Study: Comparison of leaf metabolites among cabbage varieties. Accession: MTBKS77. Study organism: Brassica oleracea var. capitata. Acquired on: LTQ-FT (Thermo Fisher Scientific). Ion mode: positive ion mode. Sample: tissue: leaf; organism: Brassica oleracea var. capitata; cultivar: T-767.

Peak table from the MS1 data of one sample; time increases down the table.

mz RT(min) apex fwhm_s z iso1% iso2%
236.184 23.98 6.8e4 58 - - -
772.265 24.01 5.1e4 16 1 41 -
531.170 24.06 4.7e4 16 - - -
235.180 24.09 3.4e5 31 - - -
868.505 24.09 7.7e4 6 - - -
405.060 24.12 5.0e4 8 - - -
469.353 24.15 5.5e4 68 - - -
266.232 24.21 5.4e4 65 - - -
457.206 24.25 6.8e4 10 - - -
379.038 24.25 6.6e4 89 - - -
378.039 24.29 4.2e4 73 - - -
852.510 24.32 8.0e4 8 - - -
236.184 24.42 5.9e4 10 - - -
469.353 24.42 5.3e4 32 - - -
501.093 24.53 6.5e4 8 - - -
377.041 24.56 8.8e4 632 - - -
540.946 24.89 4.4e4 39 - - -
608.136 25.06 4.8e4 9 1 30 -
236.184 25.12 7.1e4 22 - - -
266.232 25.15 5.7e4 75 - - -
737.228 25.23 1.3e6 10 1 44 11
978.322 25.23 3.0e5 10 1 50 17
737.194 25.27 1.9e5 10 1 41 9
737.260 25.27 5.7e4 10 1 38 -
978.263 25.27 4.3e4 12 1 49 28
737.245 25.30 6.9e4 12 1 60 -
236.184 25.33 7.5e4 19 - - -
619.276 25.42 9.4e4 11 - - -
469.353 25.47 5.7e4 49 - - -
707.217 25.57 2.2e5 10 1 35 7
540.612 25.57 7.1e4 149 - - -
948.313 25.60 6.8e4 10 1 58 -
236.184 25.71 7.4e4 35 - - -
810.398 25.81 6.2e4 817 - - -
236.184 25.84 5.7e4 6 - - -
469.353 25.96 5.7e4 36 1 44 -
236.184 26.06 7.5e4 10 - - -
378.039 26.12 4.4e4 86 1 22 -
379.038 26.20 6.7e4 37 - - -
235.180 26.27 3.5e5 83 1 21 -
469.353 26.36 5.0e4 13 - - -
235.180 26.48 3.5e5 15 - - -
469.353 26.48 4.8e4 27 - - -
224.185 26.57 6.0e4 15 - - -
236.184 26.61 6.7e4 11 - - -
737.228 26.72 1.1e5 10 1 33 -
376.029 26.93 7.9e4 563 - - -
235.180 26.96 3.3e5 20 1 23 -
380.032 26.96 1.6e5 275 - - -
379.038 27.18 6.8e4 117 - - -
378.039 27.18 4.5e4 97 - - -
235.180 27.52 3.5e5 29 1 22 -
266.232 27.58 6.0e4 132 - - -
469.353 27.73 5.9e4 119 - - -
236.184 28.09 7.8e4 17 - - -
380.032 28.12 1.5e5 51 - - -
376.034 28.12 1.3e5 1314 - - -
235.180 28.36 3.7e5 34 1 20 -
236.184 28.54 8.4e4 42 - - -
380.032 28.70 1.4e5 33 1 25 -
379.038 29.03 7.3e4 49 - - -
266.232 29.06 5.2e4 113 - - -
236.184 29.19 8.3e4 49 - - -
379.038 29.19 7.3e4 38 - - -
380.032 29.34 1.5e5 33 - - -
378.039 29.34 4.7e4 67 - - -
235.180 29.49 3.7e5 20 - - -
236.184 29.86 9.0e4 78 - - -
609.269 29.86 6.5e4 1031 - - -
235.176 30.18 7.0e4 71 - - -
235.180 30.25 3.9e5 71 - - -
380.032 30.55 1.6e5 215 - - -
266.232 30.63 5.4e4 111 - - -
469.353 30.73 6.6e4 134 - - -
235.180 31.02 3.7e5 19 - - -
235.180 31.26 3.9e5 15 - - -
379.038 31.26 8.1e4 133 - - -
810.874 31.46 4.5e4 1558 - - -
235.180 31.52 3.8e5 33 - - -
266.232 31.59 5.2e4 23 - - -
810.373 31.81 5.2e4 1565 - - -
236.184 31.88 8.4e4 73 - - -
266.232 31.97 5.3e4 12 - - -
235.180 32.17 3.8e5 23 1 4 -
811.919 32.33 4.2e4 389 - - -
266.232 32.62 5.7e4 105 1 25 -
235.180 32.68 3.7e5 34 1 23 -
235.180 33.29 4.1e5 47 1 21 -
811.418 33.29 1.0e5 1532 - - -
316.284 33.47 4.8e4 6 - - -
469.353 33.51 8.9e4 164 1 41 -
236.184 33.51 8.5e4 11 - - -
1120.727 33.57 5.7e4 426 - - -
236.184 33.63 8.9e4 50 - - -
810.899 33.73 5.0e4 118 - - -
1119.724 33.79 1.5e5 718 - - -
378.039 33.79 5.0e4 41 - - -
230.248 33.88 3.0e5 9 1 13 -
459.488 33.88 8.3e4 7 - - -
464.421 33.88 8.0e4 12 - - -
230.246 33.88 7.2e4 11 - - -
230.244 33.88 4.8e4 11 - - -
236.184 33.97 7.2e4 12 - - -
1118.721 34.03 2.3e5 714 - - -
352.251 34.06 1.5e5 9 - - -
352.249 34.06 4.2e4 13 - - -
469.353 34.09 6.8e4 20 - - -
235.180 34.15 4.0e5 20 - - -
380.032 34.40 1.5e5 79 - - -
236.184 34.40 9.0e4 51 - - -
266.232 34.43 5.2e4 67 - - -
235.180 34.53 3.9e5 21 - - -
540.946 34.68 7.5e4 457 - - -
235.180 34.87 4.2e5 21 - - -
378.039 35.16 5.4e4 70 - - -
235.180 35.34 4.2e5 9 1 24 -
235.180 35.47 4.1e5 9 - - -
378.035 35.53 5.5e5 802 - - -
235.180 35.72 4.1e5 13 1 22 -
380.032 35.82 1.6e5 92 1 18 -
469.353 35.82 6.5e4 51 - - -
235.180 35.94 4.3e5 15 - - -
380.032 36.19 1.6e5 15 - - -
378.039 36.25 5.5e4 15 1 16 -
376.042 36.25 5.2e4 780 - - -
609.256 36.29 9.0e4 1752 - - -
235.180 36.32 4.4e5 21 1 22 -
379.038 36.32 8.9e4 293 - - -
469.353 36.32 7.1e4 24 - - -
380.032 36.35 1.7e5 33 1 19 -
404.206 36.47 2.4e5 9 - - -
236.184 36.47 8.5e4 11 - - -
790.379 36.50 8.6e4 8 1 44 -
762.211 36.50 5.7e4 11 1 39 66
621.353 36.50 5.6e4 8 - - -
387.180 36.53 2.4e5 11 1 26 -
266.232 36.53 2.4e5 22 1 13 -
995.452 36.53 8.8e4 10 1 62 18
253.080 36.56 8.9e4 6 - - -
249.206 36.56 8.1e4 16 - - -
387.176 36.56 4.3e4 10 - - -
253.085 36.58 1.3e6 6 - - -
504.259 36.58 1.0e5 15 1 34 -
266.230 36.58 5.2e4 17 - - -
253.088 36.60 2.9e5 8 - - -
639.258 36.60 1.2e5 8 1 50 -
236.184 36.60 6.8e4 6 - - -
476.277 36.66 1.2e5 10 1 42 -
861.359 36.69 6.9e4 17 1 63 -
253.085 36.72 7.1e6 10 1 2 1
505.164 36.72 1.6e6 10 1 37 5
253.082 36.72 1.2e6 13 1 17 3
254.089 36.72 1.2e6 13 1 8 -
254.085 36.72 1.8e5 13 1 23 -
727.362 36.72 7.7e4 26 - - -
294.112 36.72 6.9e4 12 - - -
1495.716 36.72 4.2e4 20 - - -
376.038 36.74 6.5e5 1328 1 17 -
505.157 36.74 1.1e5 12 - - -
236.184 36.83 9.8e4 24 - - -
236.184 36.88 7.8e4 13 - - -
810.398 36.88 6.1e4 365 - - -
235.180 36.98 4.3e5 21 - - -
518.323 37.01 2.7e5 11 1 17 -
380.032 37.09 1.7e5 27 1 20 15
476.277 37.25 9.8e4 8 1 38 -
380.032 37.31 1.8e5 20 - - -
235.180 37.49 4.4e5 20 - - -
377.041 37.49 1.1e5 59 - - -
518.323 37.58 3.6e5 10 1 19 -
236.184 37.67 1.0e5 39 - - -
469.353 37.79 6.7e4 113 - - -
378.039 37.79 5.7e4 34 - - -
380.032 37.82 1.7e5 31 1 17 13
379.038 37.82 9.0e4 104 - - -
266.232 37.82 5.6e4 70 - - -
1119.725 37.91 1.3e5 670 - - -
236.184 38.04 1.0e5 35 - - -
376.042 38.25 5.6e4 100 - - -
380.032 38.34 1.8e5 48 - - -
235.180 38.41 4.4e5 46 1 22 2
378.039 38.44 6.0e4 26 - - -
376.042 38.65 5.6e4 15 - - -
253.086 38.65 5.1e4 44 - - -
235.180 38.72 4.4e5 20 - - -
380.032 38.81 1.6e5 36 1 18 -
236.184 38.84 8.0e4 15 - - -
379.038 38.90 8.3e4 72 1 20 -
478.292 38.93 1.1e5 13 1 37 -
376.042 38.99 5.2e4 44 - - -
378.039 39.02 5.7e4 16 - - -
235.180 39.08 4.3e5 11 1 23 -
469.353 39.14 6.3e4 26 - - -
520.339 39.29 1.8e5 12 1 25 -
235.180 39.32 4.2e5 9 - - -
266.232 39.41 4.9e4 52 - - -
235.180 39.47 4.5e5 35 - - -
478.291 39.47 4.2e4 7 - - -
380.032 39.55 1.7e5 30 1 21 -
478.292 39.55 1.3e5 9 1 33 -
236.184 39.58 1.0e5 57 - - -
236.184 39.73 8.4e4 7 - - -
380.032 39.76 1.8e5 14 1 16 16
540.946 39.84 9.7e4 382 - - -
376.042 39.84 5.7e4 10 - - -
520.339 39.96 2.5e5 12 1 29 -
378.040 39.98 5.6e4 13 - - -
379.038 40.01 8.7e4 55 - - -
469.353 40.15 6.7e4 143 - - -
609.291 40.21 5.7e4 1297 - - -
378.035 40.24 5.9e5 219 - - -
380.032 40.24 1.8e5 29 1 20 -
778.538 40.24 1.4e5 211 - - -
338.341 40.38 5.1e4 41 - - -
599.409 40.41 4.3e4 12 1 47 -
415.210 40.47 1.5e5 7 1 18 -
236.184 40.50 9.5e4 8 - - -
376.305 40.52 4.2e4 12 - - -
415.211 40.55 3.9e5 9 1 18 -
846.443 40.55 1.1e5 11 1 48 16
432.238 40.57 4.9e5 11 1 22 -
532.290 40.57 1.4e5 14 1 33 -
1023.484 40.57 1.0e5 12 1 60 18
790.242 40.57 9.8e4 12 1 45 79
649.384 40.57 4.7e4 11 1 53 -
378.035 40.62 5.9e5 16 - - -
380.032 40.62 1.9e5 21 - - -
236.184 40.62 1.1e5 64 - - -
266.232 40.65 4.4e4 33 - - -
235.180 40.73 4.6e5 55 - - -
380.032 40.82 1.6e5 12 - - -
779.541 40.85 7.7e4 181 - - -
235.180 40.99 4.7e5 21 - - -
609.291 40.99 5.1e4 31 - - -
266.232 41.02 4.2e4 24 - - -
378.035 41.22 6.3e5 57 - - -
380.032 41.28 1.9e5 55 - - -
236.184 41.28 1.1e5 33 1 8 -
454.292 41.31 2.2e5 12 1 29 -
540.612 41.39 1.4e5 846 - - -
376.043 41.42 5.4e4 12 - - -
266.232 41.42 4.3e4 20 - - -
378.040 41.54 5.6e4 14 1 22 -
376.043 41.62 5.2e4 10 - - -
235.180 41.68 4.7e5 12 - - -
338.341 41.74 1.0e5 141 - - -
235.180 41.80 4.8e5 10 - - -
496.339 41.88 2.7e5 12 1 28 -
469.353 41.96 5.0e4 82 - - -
235.180 41.99 4.7e5 8 - - -
378.040 41.99 5.5e4 7 - - -
380.032 42.13 1.8e5 29 1 20 -
235.180 42.19 4.7e5 23 1 23 -
266.232 42.34 4.3e4 43 - - -
480.308 42.37 6.4e4 12 1 23 -
235.180 42.46 4.9e5 11 1 24 -
236.184 42.63 9.9e4 7 - - -
236.184 42.70 1.1e5 23 - - -
378.035 42.79 6.4e5 118 - - -
235.180 42.85 5.2e5 35 1 23 -
379.038 42.88 9.4e4 172 - - -
522.355 42.91 5.9e4 20 1 30 -
609.291 42.97 5.2e4 95 - - -
380.032 43.01 1.9e5 58 1 20 -
338.341 43.01 4.4e4 18 - - -
377.041 43.07 1.2e5 328 - - -
235.180 43.22 4.8e5 9 - - -
540.946 43.40 9.6e4 269 - - -
469.353 43.43 4.7e4 40 - - -
381.035 43.43 4.2e4 23 - - -
235.180 43.46 4.9e5 11 - - -
378.035 43.64 6.6e5 54 1 14 29
235.180 43.76 5.3e5 34 1 23 2
380.032 43.76 1.9e5 7 - - -
469.353 43.83 4.8e4 104 - - -
377.041 43.86 1.2e5 89 1 6 -
378.040 43.98 6.0e4 14 1 12 -
235.180 44.16 5.2e5 7 - - -
380.032 44.19 1.9e5 14 1 22 -
381.035 44.42 4.1e4 13 - - -
236.184 44.46 1.2e5 15 - - -
378.035 44.58 6.3e5 9 - - -
381.035 44.66 4.3e4 12 - - -
956.622 44.81 4.4e4 59 - - -
380.032 44.84 1.9e5 11 - - -
613.482 44.90 2.3e5 66 1 31 8
236.184 44.90 1.3e5 38 - - -
775.536 44.90 6.6e4 66 - - -
377.041 44.93 1.2e5 23 - - -
954.615 44.99 2.4e5 61 1 53 -
235.180 45.02 5.5e5 52 - - -
380.032 45.02 2.1e5 9 - - -
937.589 45.02 4.5e4 66 1 58 -
541.281 45.02 4.2e4 29 - - -
235.180 45.26 5.3e5 16 - - -
380.032 45.26 1.9e5 14 - - -
377.041 45.29 1.3e5 27 - - -
376.043 45.29 7.1e4 31 - - -
380.032 45.41 2.0e5 25 - - -
378.035 45.44 6.8e5 76 - - -
235.180 45.44 5.6e5 13 1 19 -
376.043 45.53 6.4e4 22 - - -
236.184 45.56 1.2e5 38 - - -
381.035 45.63 4.3e4 22 - - -
716.567 45.66 1.4e5 66 1 42 -
236.184 45.80 1.1e5 13 1 9 -
380.032 45.83 2.0e5 14 - - -
609.291 45.83 5.0e4 40 - - -
236.184 45.92 1.1e5 14 - - -
235.180 46.10 5.3e5 23 - - -
236.184 46.25 1.2e5 12 - - -
378.035 46.43 7.0e5 35 1 15 30
235.180 46.46 5.5e5 19 1 24 -
236.184 46.63 1.2e5 16 - - -
381.035 46.69 4.5e4 9 - - -
380.032 46.86 2.1e5 43 1 19 17
378.035 46.92 7.2e5 59 - - -
540.946 47.06 8.5e4 38 - - -
236.184 47.09 1.2e5 14 - - -
377.041 47.15 1.4e5 174 - - -
554.176 47.24 7.2e4 282 - - -
236.184 47.26 1.4e5 61 - - -
235.180 47.38 5.4e5 12 - - -
540.946 47.74 6.4e4 15 - - -
378.035 47.77 7.4e5 27 - - -
235.180 47.77 5.5e5 32 - - -
380.032 47.77 2.1e5 30 1 18 13
714.507 47.77 4.2e4 75 - - -
236.184 47.88 1.3e5 25 - - -
1123.715 47.91 5.6e4 122 - - -
236.184 48.08 1.2e5 11 1 8 -
378.035 48.11 7.3e5 16 - - -
380.032 48.11 2.2e5 14 - - -
236.184 48.17 1.4e5 26 1 7 -
380.032 48.23 2.2e5 14 - - -
235.180 48.34 5.5e5 7 - - -
540.946 48.34 7.0e4 124 - - -
378.035 48.37 7.8e5 23 - - -
717.571 48.55 1.8e5 54 1 23 -
378.035 48.63 7.4e5 10 1 15 30
377.041 48.63 1.4e5 26 - - -
716.535 48.63 5.2e4 50 - - -
235.180 48.66 5.9e5 14 - - -
716.567 48.66 4.9e5 56 - - -
381.035 48.69 4.5e4 19 - - -
308.000 48.69 4.2e4 12 - - -
236.184 48.78 1.2e5 7 - - -
378.035 48.92 7.6e5 19 - - -
235.180 48.92 6.1e5 16 - - -
1123.715 48.92 6.5e4 52 - - -
377.041 48.95 1.5e5 16 - - -
235.180 49.07 6.0e5 7 1 22 -
377.041 49.07 1.5e5 49 - - -
378.035 49.12 7.9e5 9 1 15 30
540.612 49.12 8.3e4 77 - - -
236.184 49.18 1.1e5 12 - - -
378.035 49.21 7.7e5 12 - - -
1123.715 49.29 5.9e4 18 - - -
726.344 49.40 4.6e4 23 1 52 -
403.232 49.54 1.4e5 8 1 14 -
236.184 49.57 1.5e5 13 - - -
235.180 49.68 6.0e5 25 - - -
235.180 49.83 6.0e5 7 - - -
378.035 49.86 8.1e5 39 - - -
380.032 49.89 2.4e5 21 1 22 15
377.041 49.89 1.5e5 9 - - -
376.043 49.89 8.4e4 11 - - -
765.535 49.91 2.3e5 33 - - -
1124.721 49.91 5.3e4 89 - - -
764.514 49.91 5.2e4 35 - - -
236.184 49.94 1.3e5 7 - - -
1355.778 49.94 7.5e4 32 1 86 44
585.451 50.00 3.5e5 26 1 36 11
747.505 50.00 1.3e5 28 1 51 -
764.531 50.03 4.2e5 33 - - -
769.486 50.03 1.0e5 35 1 46 -
766.538 50.06 6.8e4 35 1 21 -
764.493 50.06 5.6e4 33 1 55 -
1065.638 50.06 5.1e4 389 - - -
378.035 50.12 7.6e5 11 1 16 29
378.035 50.30 8.0e5 12 - - -
380.032 50.30 2.3e5 11 - - -
780.554 50.30 1.5e5 99 1 47 12
1123.715 50.33 6.4e4 9 - - -
378.035 50.44 8.6e5 9 - - -
380.032 50.44 2.4e5 7 - - -
734.569 50.47 9.2e4 28 - - -
732.529 50.53 1.4e5 29 1 36 8
1464.121 50.53 4.5e4 21 1 98 43
540.612 50.56 5.5e4 38 - - -
732.562 50.59 1.1e6 31 1 41 -
380.032 50.59 2.4e5 15 - - -
1124.721 50.62 4.8e4 17 - - -
378.035 50.65 8.6e5 9 - - -
376.043 50.65 9.0e4 12 1 8 11
732.593 50.65 4.5e4 28 1 45 18
236.184 50.67 1.4e5 80 - - -
381.035 50.67 5.3e4 36 - - -
1176.696 50.67 4.3e4 35 - - -
377.041 50.70 1.6e5 47 1 6 7
